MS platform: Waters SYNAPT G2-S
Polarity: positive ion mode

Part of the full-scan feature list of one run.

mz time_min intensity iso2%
557.412 9.68 5.4e3 -
579.927 9.68 4.0e3 -
392.314 9.68 8.9e2 -
462.289 9.68 4.3e2 -
539.369 9.68 3.3e2 -
439.296 9.71 5.7e2 -
733.534 9.71 4.2e2 -
469.327 9.71 3.5e2 -
485.303 9.71 3.2e2 -
797.739 9.71 3.0e2 -
423.324 9.72 7.1e2 -
902.814 9.72 3.6e2 -
702.531 9.72 3.4e2 -
491.372 9.74 3.6e3 -
493.348 9.74 8.8e2 -
509.322 9.74 6.7e2 -
387.136 9.74 5.8e2 -
583.403 9.74 3.8e2 -
838.639 9.74 3.3e2 -
772.587 9.74 3.2e2 -
827.638 9.74 3.2e2 -
732.523 9.74 3.1e2 -
920.689 9.76 3.2e3 -
469.360 9.76 1.3e3 -
519.404 9.76 8.0e2 -
816.602 9.76 4.8e2 -
815.657 9.76 4.4e2 -
483.369 9.76 4.1e2 -
403.111 9.76 3.6e2 -
1020.778 9.78 5.9e2 -
510.891 9.78 5.9e2 -
371.163 9.78 5.4e2 -
453.442 9.78 4.6e2 -
447.345 9.78 3.8e2 -
683.508 9.78 3.8e2 -
577.440 9.78 3.8e2 -
829.661 9.78 3.6e2 -
598.630 9.78 3.0e2 -
832.634 9.79 4.9e3 -
688.487 9.79 1.8e3 -
789.622 9.79 8.0e2 -
377.326 9.79 5.6e2 -
728.553 9.79 5.2e2 -
772.572 9.79 4.3e2 -
831.689 9.79 3.9e2 -
719.540 9.79 3.4e2 -
645.453 9.79 3.0e2 -
199.181 9.79 3.0e2 -
788.608 9.81 4.7e3 -
640.498 9.81 5.3e2 -
601.428 9.81 4.1e2 -
684.577 9.81 3.6e2 -
744.583 9.83 4.8e3 -
684.523 9.83 6.8e2 -
577.372 9.83 5.1e2 -
593.345 9.83 4.9e2 -
693.529 9.83 3.5e2 -
614.486 9.84 3.9e2 -
421.353 9.84 3.3e2 -
897.725 9.84 3.2e2 -
750.609 9.84 3.1e2 -
656.531 9.86 4.3e3 -
570.458 9.86 5.2e2 -
714.586 9.86 5.1e2 -
658.509 9.86 4.8e2 -
612.504 9.88 3.2e3 -
526.431 9.88 5.4e2 -
568.478 9.90 3.7e3 -
406.329 9.90 7.4e2 -
514.535 9.90 5.7e2 -
551.502 9.90 4.4e2 -
732.501 9.90 3.8e2 -
507.365 9.91 5.9e2 -
577.334 9.91 4.2e2 -
457.275 9.91 3.7e2 -
313.185 9.91 2.9e2 -
419.372 9.93 2.6e3 -
776.613 9.93 3.7e2 -
512.375 9.93 3.2e2 -
393.239 9.95 3.1e2 -
149.023 9.98 2.0e3 -
548.424 9.98 1.8e3 -
347.315 9.98 7.1e2 -
824.768 9.98 6.1e2 -
808.735 9.98 4.0e2 -
523.471 9.98 3.7e2 -
661.537 9.98 3.5e2 -
539.912 9.99 5.3e2 -
401.153 9.99 4.4e2 -
495.308 9.99 4.3e2 -
691.491 10.01 4.9e2 -
467.458 10.01 3.6e2 -
522.383 10.01 3.6e2 -
717.558 10.01 3.1e2 -
1009.794 10.01 3.0e2 -
677.512 10.03 4.8e2 -
705.504 10.03 4.7e2 -
839.290 10.03 4.4e2 -
566.389 10.03 4.4e2 -
583.402 10.03 4.1e2 -
678.478 10.03 3.6e2 -
747.556 10.03 3.6e2 -
614.481 10.03 3.4e2 -
729.558 10.03 3.4e2 -
816.652 10.03 2.9e2 -
720.532 10.03 2.9e2 -
385.178 10.03 2.9e2 -
795.607 10.03 2.9e2 -
539.361 10.03 2.9e2 -
489.286 10.05 5.5e2 -
823.315 10.05 5.3e2 -
803.654 10.05 5.2e2 -
811.584 10.05 4.8e2 -
790.645 10.05 4.4e2 -
815.709 10.05 4.0e2 -
919.711 10.05 4.0e2 -
891.672 10.05 3.9e2 -
677.479 10.05 3.9e2 -
801.693 10.05 3.6e2 -
827.709 10.05 3.5e2 -
883.711 10.05 3.5e2 -
832.691 10.05 3.4e2 -
683.511 10.05 3.2e2 -
898.735 10.05 3.1e2 -
280.096 10.05 3.0e2 -
923.757 10.05 2.9e2 -
1008.795 10.06 6.3e2 -
391.341 10.06 5.4e2 -
870.747 10.06 3.2e2 -
194.118 10.06 3.0e2 -
777.542 10.06 2.9e2 -
621.363 10.08 4.8e2 -
661.498 10.08 3.1e2 -
350.253 10.08 3.0e2 -
311.294 10.10 6.1e2 -
577.336 10.10 5.4e2 -
533.314 10.10 4.9e2 -
452.393 10.10 4.9e2 -
677.469 10.10 3.4e2 -
897.733 10.10 3.2e2 -
217.105 10.10 3.0e2 -
705.512 10.11 6.2e2 -
817.671 10.11 4.7e2 -
605.406 10.11 4.5e2 -
733.523 10.11 4.0e2 -
540.446 10.13 1.1e3 -
466.533 10.13 9.5e2 -
672.519 10.13 4.4e2 -
605.397 10.13 3.9e2 -
435.366 10.13 3.5e2 -
489.208 10.15 8.4e2 -
628.497 10.15 7.4e2 -
584.473 10.15 6.9e2 -
747.559 10.15 3.4e2 -
703.541 10.15 3.4e2 -
846.697 10.15 3.4e2 -
496.422 10.17 6.8e2 -
738.571 10.17 5.4e2 -
841.663 10.17 5.2e2 -
825.777 10.17 4.4e2 -
804.658 10.17 4.1e2 -
672.532 10.17 3.4e2 -
826.634 10.17 3.1e2 -
827.710 10.17 3.0e2 -
856.725 10.17 2.9e2 -
338.342 10.18 2.2e3 -
803.645 10.18 3.7e2 -
881.757 10.18 3.5e2 -
482.404 10.18 3.1e2 -
577.446 10.20 2.1e3 -
705.500 10.20 5.9e2 -
568.933 10.20 5.6e2 -
871.706 10.20 3.8e2 -
824.773 10.20 3.3e2 -
365.137 10.22 5.4e2 -
495.381 10.22 3.3e2 -
658.509 10.22 3.0e2 -
694.539 10.22 3.0e2 -
473.397 10.25 2.7e3 -
511.355 10.25 2.4e3 -
831.680 10.25 6.8e2 -
689.482 10.25 5.9e2 -
794.717 10.25 5.8e2 -
829.725 10.25 5.5e2 -
512.355 10.25 5.2e2 -
551.502 10.25 5.1e2 -
874.787 10.25 5.0e2 -
815.652 10.25 4.8e2 -
490.424 10.25 4.0e2 -
326.380 10.25 3.8e2 -
561.360 10.25 3.8e2 -
813.693 10.25 3.4e2 -
876.808 10.25 3.2e2 -
733.508 10.25 3.1e2 -
820.741 10.25 3.0e2 -
383.315 10.25 2.9e2 -
726.530 10.26 8.9e2 -
517.334 10.26 4.7e2 -
748.543 10.26 4.2e2 -
818.668 10.26 4.1e2 -
